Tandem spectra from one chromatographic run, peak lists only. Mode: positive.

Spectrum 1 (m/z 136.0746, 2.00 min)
strong (>30%): 107.9519 133.9818 136.0747
medium (5-30%): 98.9717

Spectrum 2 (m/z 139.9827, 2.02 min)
strong (>30%): 121.9756 126.9614 139.9800
medium (5-30%): 80.9458 95.0906 115.9652 116.9674 121.0266 129.0236 131.0048

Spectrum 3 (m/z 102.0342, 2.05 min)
strong (>30%): 88.0230 89.0258 91.0347 97.0352
medium (5-30%): 79.0221 84.9579 85.0257 100.0904

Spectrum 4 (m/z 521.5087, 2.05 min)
strong (>30%): 174.0214 227.9267 229.9240 263.0717 299.9259 307.1265 337.0931 379.9219 385.2335 412.0988 442.8976 459.2668 461.1647 464.6678 487.1359 498.5053 511.0149 519.0094

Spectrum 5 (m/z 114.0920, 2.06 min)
strong (>30%): 114.0917
medium (5-30%): 113.0528 113.0697 113.9654
weak (<5%): 114.0548

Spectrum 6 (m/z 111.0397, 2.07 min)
strong (>30%): 87.0061 93.0678 97.0253 99.0145
medium (5-30%): 81.9829

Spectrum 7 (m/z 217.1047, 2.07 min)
strong (>30%): 86.9539 105.0306 113.9682 131.9690 144.0809 148.0380 158.0800 170.0579 176.9286 181.1234 183.1014 191.0592 192.9986 194.9414 195.9456 199.0972 206.0406

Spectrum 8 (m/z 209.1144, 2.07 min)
strong (>30%): 115.0784 125.0553 125.9830 127.0776 133.0698 149.0629 149.9785 151.0403 178.0967 188.1275 193.1284 194.0966 199.0075
medium (5-30%): 155.1431 173.1334 180.9977 183.0925 186.9867

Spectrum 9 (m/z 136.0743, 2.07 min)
strong (>30%): 136.0749
medium (5-30%): 98.9915 107.0882

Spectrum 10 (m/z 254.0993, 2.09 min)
strong (>30%): 83.0875 139.1062 147.0793 151.0379 156.0119 172.0940 193.0456 195.1005 207.0463 211.1282 254.0973
medium (5-30%): 129.1297 149.1309 154.0654 165.1320 172.9799 185.1102 188.0784

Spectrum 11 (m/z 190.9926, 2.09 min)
strong (>30%): 130.0875 139.9822 166.9791 167.9775
medium (5-30%): 85.0678 98.9618 105.9781 121.9733 125.9869 131.9348 136.9458 148.9707 148.9877 149.9695 149.9872 150.0646 151.9481 189.1295

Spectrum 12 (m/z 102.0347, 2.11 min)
strong (>30%): 79.0186 88.0233
medium (5-30%): 87.9019 94.8891

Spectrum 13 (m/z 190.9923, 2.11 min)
strong (>30%): 118.0424 167.9753
medium (5-30%): 81.0764 87.0453 126.9634 130.0860 131.9668 132.1107 139.9830 148.9901 149.0532 149.9671 152.0928 165.9813 173.9820 174.0502 178.1976 180.0921

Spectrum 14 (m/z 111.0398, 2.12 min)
strong (>30%): 79.0203 82.9958 87.0055 88.0250 96.0097 99.0165 109.0349
medium (5-30%): 98.0325

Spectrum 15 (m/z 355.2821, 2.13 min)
strong (>30%): 145.0538 157.0930 236.9553 247.0179 275.1241 281.0483 293.9478 350.2197 355.2772
medium (5-30%): 176.9286 197.0798 207.0977 270.1118 283.0415 293.2018 306.0784 321.1206 353.0604

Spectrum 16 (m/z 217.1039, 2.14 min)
strong (>30%): 174.0895 217.1013
medium (5-30%): 121.1031 144.0821 149.9866 154.9946 159.1128 173.0732 174.9877 175.9568 176.9312 180.1027 181.0912 186.9283 194.9436 195.1588 199.9481 211.0098

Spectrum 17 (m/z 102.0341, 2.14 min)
strong (>30%): 79.0195 88.0242 89.0276 100.0389 102.0368
medium (5-30%): 81.9954 88.1071 91.9874 97.0351

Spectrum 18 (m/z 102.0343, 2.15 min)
strong (>30%): 79.0186 88.0242
medium (5-30%): 81.0298 84.9596 97.0899

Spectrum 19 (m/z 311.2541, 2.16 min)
strong (>30%): 95.0886 99.1180 99.9888 127.0821 127.1493 143.1089 149.9744 193.1919 223.0427 253.0345 254.9799 271.2598 271.8889 275.2197 277.0366 287.0524 309.2341 311.2564

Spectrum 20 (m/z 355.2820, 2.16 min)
strong (>30%): 230.2193 252.0898 355.2782
medium (5-30%): 187.0246 212.0825 213.0331 221.0372 224.1217 239.8714 245.0938 252.0330 271.1125 285.1693 306.1201 331.1333 331.2208 337.0818 337.2643

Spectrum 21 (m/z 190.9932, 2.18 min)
strong (>30%): 87.0448 108.9435 121.9732 125.9528 126.9521 149.9685 167.9748 168.9774 190.9940
medium (5-30%): 102.0790 130.0887 133.9610 136.9573 139.9790 150.9645 160.0595 172.0899 172.0979

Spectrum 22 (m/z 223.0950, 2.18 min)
strong (>30%): 97.9695 98.9756 102.9505 123.0845 152.9667 159.0350 159.9690 173.0731 180.9414 181.0564 182.9903 193.0951 199.9733 201.0965 205.1169 206.1146 207.1663 212.1490

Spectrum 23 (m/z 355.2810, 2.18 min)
strong (>30%): 209.1310 355.2810
medium (5-30%): 147.1177 189.0856 197.1188 275.1537 281.0748 294.0669 295.1930 296.2255 298.2236 303.1879 338.1849 338.3348

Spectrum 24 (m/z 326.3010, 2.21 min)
strong (>30%): 105.0713 123.1187 139.1156 159.1378 173.1281 182.9876 243.8288 253.0693 267.2663 285.2786 287.2883 311.0827
medium (5-30%): 103.0737 180.0387 223.9789 252.2350 266.0496 267.1507

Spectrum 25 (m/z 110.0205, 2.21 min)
strong (>30%): 79.0185 87.0049 89.0032 98.0148 99.0132 99.9491 100.1340
medium (5-30%): 90.9910

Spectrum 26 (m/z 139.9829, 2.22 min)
strong (>30%): 95.0891 116.9652 121.9733 139.9829
medium (5-30%): 80.9466 91.0536 97.0644 98.9568 98.9816 113.9636 120.0510 122.0589 126.9591

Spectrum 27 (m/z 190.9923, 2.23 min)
strong (>30%): 130.0863 148.9683 149.9713 167.9765 168.9772
medium (5-30%): 84.9615 107.9767 121.9693 125.9886 133.9818 138.9914 144.0702 144.1029 150.0037 150.9650 167.0433 169.9801 173.1125

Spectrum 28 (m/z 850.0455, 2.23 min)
strong (>30%): 167.9387 225.1081 245.9319 319.9299 349.0302 411.9331 543.9509 808.0009 809.0180 850.0460
medium (5-30%): 184.1189 225.9291 431.9539 471.0403 494.9197 577.8641 588.1654 664.8044

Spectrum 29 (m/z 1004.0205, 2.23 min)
strong (>30%): 943.9906
medium (5-30%): 84.0569 309.2133 343.0025 567.1898 647.4602 698.1358 762.9935 776.6397 776.7561 819.1063 846.8762 916.0986 944.9882 945.9653 946.0892 949.9517 983.8327

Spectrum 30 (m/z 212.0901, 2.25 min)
strong (>30%): 99.0449 125.9862 126.9902 143.9998 145.0011 150.9279 150.9841 151.9743 153.0627 170.0578 171.9009 188.9873 192.0882 193.1035 194.9450 195.1079 207.0519 212.0914

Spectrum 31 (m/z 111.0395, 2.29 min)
strong (>30%): 88.0231 90.0132 98.0148 99.0138
medium (5-30%): 98.8867

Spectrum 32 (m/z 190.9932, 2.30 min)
strong (>30%): 121.9700 149.9687 166.9807 167.9750 168.9785 187.0574
medium (5-30%): 75.0458 95.0518 98.9598 118.0878 130.0848 131.0913 144.0428 144.1055 145.0682 146.0203 151.9506 154.9742

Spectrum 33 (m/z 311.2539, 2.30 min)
strong (>30%): 135.0055 156.1104 181.0592 183.1033 203.0693 285.0251 294.1729 309.1678 311.2579
medium (5-30%): 110.9803 171.1173 210.0003 211.1600 229.0716 231.8663 246.8806 264.8836 265.1328

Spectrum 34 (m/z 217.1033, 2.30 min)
strong (>30%): 85.0623 95.0828 141.0970 143.0472 152.9791 155.1036 158.0814 172.0939 176.9348 181.0111 183.1033 185.0915 186.9242 190.0493 217.1036
medium (5-30%): 175.9516

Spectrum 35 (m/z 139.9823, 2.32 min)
strong (>30%): 139.9827
medium (5-30%): 95.0847 97.9892 98.9558 98.9855 113.9657 116.9673 121.9688 126.9586 135.9611

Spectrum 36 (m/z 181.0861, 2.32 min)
strong (>30%): 95.0808 97.9909 141.9573 159.9389
medium (5-30%): 85.0971 90.9473 95.0537 97.9695 113.9657 137.0598 140.9529 157.9763 159.9691 162.0578 163.1123 168.9655 169.0586 177.9826

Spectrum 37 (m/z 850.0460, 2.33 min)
strong (>30%): 211.1022 428.9099 563.9656 807.9995 809.0168 850.0483
medium (5-30%): 216.9567 228.9150 236.9614 248.9276 302.0571 344.1152 347.0089 354.9905 523.9574 551.0381 736.8837 846.3958

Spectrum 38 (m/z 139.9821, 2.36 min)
strong (>30%): 116.9682 122.9698 125.9841 139.9814
medium (5-30%): 79.0255 82.0242 98.9519 98.9796 109.0390 111.9647 113.0950 118.0359 121.9688 123.0470 123.0779 126.9633 129.9850 136.9551

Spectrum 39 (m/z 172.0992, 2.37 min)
strong (>30%): 87.0485 95.0847 122.9676 125.0175 131.9306 135.0863 135.1140 137.0947 143.9961 148.0172 153.0873 155.1060 157.9938
medium (5-30%): 150.0134

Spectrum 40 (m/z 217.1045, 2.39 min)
strong (>30%): 97.0684 147.0455 155.0218 155.9564 157.0856 181.0886 186.9298 199.0243 217.1073
medium (5-30%): 119.0532 146.0708 158.1163 174.1498 175.9674 181.1154 183.0925 187.9230 194.9417

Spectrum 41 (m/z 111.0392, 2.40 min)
strong (>30%): 78.0004 96.0104 97.0268 97.9990 98.9717 99.0144
medium (5-30%): 97.0527

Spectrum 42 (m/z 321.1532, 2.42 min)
strong (>30%): 107.0737 152.0240 167.1023 194.9200 230.0835 250.0234 256.9157 274.0896 303.1425 304.9490 321.1498
medium (5-30%): 127.1448 171.1042 176.9603 192.1019 199.0214 303.2295 319.1363

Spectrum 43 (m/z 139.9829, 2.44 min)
strong (>30%): 82.0275 83.0592 139.9837
medium (5-30%): 80.9511 93.0448 95.0855 97.0625 116.9670 121.0375 121.9732 123.0801 126.9588 127.0350 129.9918

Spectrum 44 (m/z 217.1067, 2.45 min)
strong (>30%): 85.0311 95.0847 97.9951 113.9635 155.0688 157.0880 158.0800 168.9190 171.1432 174.9850 183.1032 193.9442 213.9598 217.1042
medium (5-30%): 135.1186 141.0969 198.1529

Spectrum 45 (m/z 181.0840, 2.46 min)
strong (>30%): 93.0793 97.9670 98.9895 99.9471 112.9556 113.9678 123.0404 125.0642 137.0924 139.0945 140.9695 141.9575 149.0192 155.0738 158.9774 165.0758 181.0811
medium (5-30%): 159.9691

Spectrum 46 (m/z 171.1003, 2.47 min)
strong (>30%): 82.0297 88.0175 99.0508 101.0193 107.0820 112.0426 118.9860 126.0622 130.0009 130.0168 152.9594 154.0901 155.1080 157.0183 161.0622 167.0356 171.0977
medium (5-30%): 167.0613

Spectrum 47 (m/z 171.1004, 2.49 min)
strong (>30%): 171.1007
medium (5-30%): 87.0448 107.0923 129.0280 132.0078 142.0478 144.1024 148.9876 151.0134 151.0745 153.0528 153.9025 165.0221 169.0870

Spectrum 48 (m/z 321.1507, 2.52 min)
strong (>30%): 116.0721 145.0538 150.0914 160.1225 174.9798 183.0979 193.0510 193.1173 220.9840 238.0368 260.0620 266.9908 276.0211 278.0667 303.1338 305.0671 315.1106 319.1746

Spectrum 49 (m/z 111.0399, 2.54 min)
strong (>30%): 78.0003 91.0289 99.0109 100.0127 109.0370
medium (5-30%): 92.9509

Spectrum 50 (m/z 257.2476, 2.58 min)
strong (>30%): 257.2451
medium (5-30%): 85.0990 103.0736 109.1034 118.0963 137.0923 143.0138 151.0769 156.0010 159.0751 167.0715 181.0838 184.9235 193.0841 197.0742 203.1004 239.0623 239.1238

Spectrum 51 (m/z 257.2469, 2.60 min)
strong (>30%): 257.2442
medium (5-30%): 92.0579 93.0620 97.0706 102.0870 103.0739 109.0639 125.0997 167.0706 170.0551 171.1145 196.0779 200.0604 202.1127 215.2003 219.2159 225.1109 241.0644

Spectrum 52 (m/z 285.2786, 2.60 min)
strong (>30%): 85.0980 132.1037 235.0738 257.1048 275.0580 285.2761
medium (5-30%): 91.0535 97.0664 97.1056 121.1009 135.1209 149.1016 181.0911 185.1452 209.1185 239.0622 241.0613 269.0508

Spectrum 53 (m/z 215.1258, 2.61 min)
strong (>30%): 215.1264
medium (5-30%): 113.0210 123.0117 133.0468 133.9219 153.0946 154.1194 155.1059 157.9962 163.1148 173.9556 179.0344 180.1400 181.0778 191.1167 193.0012 197.1299 198.1473

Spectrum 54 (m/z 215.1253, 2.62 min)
strong (>30%): 215.1262
medium (5-30%): 95.0866 99.1141 107.0490 111.0431 116.9992 123.0801 125.0975 155.1034 156.1003 167.0715 170.0992 173.1176 181.1206 181.1581 197.1188 197.1467 198.1489

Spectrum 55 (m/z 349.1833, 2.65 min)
strong (>30%): 349.1865
medium (5-30%): 106.0496 132.1014 136.0421 199.0745 237.1203 238.0856 242.0623 245.1496 285.1422 289.1882 290.1932 303.1046 315.1420 321.0099 327.6908 347.0991 347.2641

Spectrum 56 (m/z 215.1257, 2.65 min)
strong (>30%): 215.1271
medium (5-30%): 95.0876 111.0430 130.9978 133.0536 133.0972 137.1004 155.0712 157.0480 170.0654 172.1354 174.9376 178.9784 192.9597 206.0717 212.0562
weak (<5%): 150.0644

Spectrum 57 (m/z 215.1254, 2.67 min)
strong (>30%): 215.1245
medium (5-30%): 85.0659 109.1054 110.1065 121.0986 135.0793 142.9828 143.0018 151.1086 154.1189 155.1104 172.1372 173.1358 179.1434 180.1586 183.1165 192.0936 198.1477

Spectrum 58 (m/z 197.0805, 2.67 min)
strong (>30%): 82.0638 102.0066 107.0181 109.0680 119.0878 125.0641 136.0723 137.0131 139.0803 151.0349 154.9672 155.0724 156.9650 158.9748 179.0337 179.0742 181.1259 197.0771

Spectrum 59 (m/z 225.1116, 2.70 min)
strong (>30%): 167.0708 181.0843 207.1434 225.1128
medium (5-30%): 97.9931 109.1033 117.0723 149.0628 151.0767 154.0702 159.9699 162.0096 164.0836 183.1435 192.0854 195.1476 210.1471 212.0998

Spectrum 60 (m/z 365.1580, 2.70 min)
strong (>30%): 165.0578 178.0568 207.1119 223.0218 233.0786 255.0243 260.1260 363.1586 363.1953
medium (5-30%): 89.0594 121.1031 151.1135 160.0318 208.1030 209.1195 234.1573 263.0842 287.9389

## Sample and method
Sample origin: Homo sapiens
Mass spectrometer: maXis
Study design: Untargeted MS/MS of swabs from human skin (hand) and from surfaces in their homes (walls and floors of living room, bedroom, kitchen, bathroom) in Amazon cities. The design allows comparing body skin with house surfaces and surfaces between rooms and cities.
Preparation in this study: Swab samples extracted and analysed by LC-MS/MS on a maXis QTOF instrument; samples run in 96-well plates.
This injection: material: skin of right hand
Title: Amazon skin and environmental samples
Tags: Amazon, skin, environment
